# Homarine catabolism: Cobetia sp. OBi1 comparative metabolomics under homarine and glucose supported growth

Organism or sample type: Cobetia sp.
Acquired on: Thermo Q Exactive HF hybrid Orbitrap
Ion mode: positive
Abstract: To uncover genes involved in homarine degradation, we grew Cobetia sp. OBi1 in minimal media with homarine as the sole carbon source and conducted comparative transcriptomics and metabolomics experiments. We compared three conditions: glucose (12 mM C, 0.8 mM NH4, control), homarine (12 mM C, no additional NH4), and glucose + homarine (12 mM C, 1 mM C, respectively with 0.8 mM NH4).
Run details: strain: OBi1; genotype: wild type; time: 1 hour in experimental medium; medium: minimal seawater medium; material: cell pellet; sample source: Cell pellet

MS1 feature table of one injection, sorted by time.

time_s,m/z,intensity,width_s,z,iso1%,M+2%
1248,401.887,7.7e3,46,-,-,-
1249,286.249,8.4e3,29,-,-,-
1249,114.559,8.2e3,7,-,-,-
1251,115.076,8.4e3,24,-,-,-
1253,246.243,7.9e3,7,-,-,-
1253,422.868,7.8e3,22,-,-,-
1255,179.035,1.1e4,36,-,-,-
1256,171.138,7.8e3,8,-,-,-
1257,106.053,8.7e3,24,-,-,-
1257,165.030,7.9e3,22,-,-,-
1260,382.130,1.0e4,44,-,-,-
1260,189.020,8.2e3,14,-,-,-
1260,104.107,7.7e3,40,-,-,-
1261,429.016,1.1e4,22,-,-,-
1263,180.109,9.0e3,37,-,-,-
1263,140.143,8.8e3,6,-,-,-
1271,195.974,7.7e3,28,-,-,-
1278,259.916,1.3e4,57,-,-,-
1278,336.859,1.1e4,41,-,-,-
1278,392.287,8.8e3,71,-,-,-
1279,199.950,7.6e3,24,-,-,-
1285,228.232,8.5e3,138,-,-,-
1286,107.061,2.2e4,9,-,-,-
1286,137.057,1.6e4,6,-,-,-
1286,159.030,9.7e3,19,-,-,-
1286,148.112,8.7e3,24,-,-,-
1286,316.044,8.6e3,34,-,-,-
1286,181.997,7.9e3,11,-,-,-
1286,277.098,7.9e3,26,-,-,-
1287,120.056,3.3e4,16,-,-,-
1287,85.051,2.6e4,13,-,-,-
1287,80.948,1.1e4,30,-,-,-
1287,144.081,1.1e4,29,-,-,-
1287,108.045,8.1e3,24,-,-,-
1287,121.076,7.9e3,26,-,-,-
1287,164.107,7.6e3,19,-,-,-
1288,244.024,1.1e4,24,-,-,-
1288,99.067,8.5e3,19,-,-,-
1288,140.107,7.6e3,11,-,-,-
1289,210.930,8.2e3,9,-,-,-
1293,112.040,8.4e3,80,-,-,-
1294,126.091,8.4e3,18,-,-,-
1295,126.077,8.0e3,17,-,-,-
1296,140.143,7.8e3,18,-,-,-
1297,119.084,8.4e3,73,-,-,-
1300,106.053,9.0e3,18,-,-,-
1300,233.968,8.2e3,9,-,-,-
1306,96.958,1.1e4,122,-,-,-
1312,93.074,9.0e3,124,-,-,-
1314,220.133,1.1e4,11,-,-,-
1314,222.911,1.0e4,12,-,-,-
1315,124.041,6.6e4,130,-,-,-
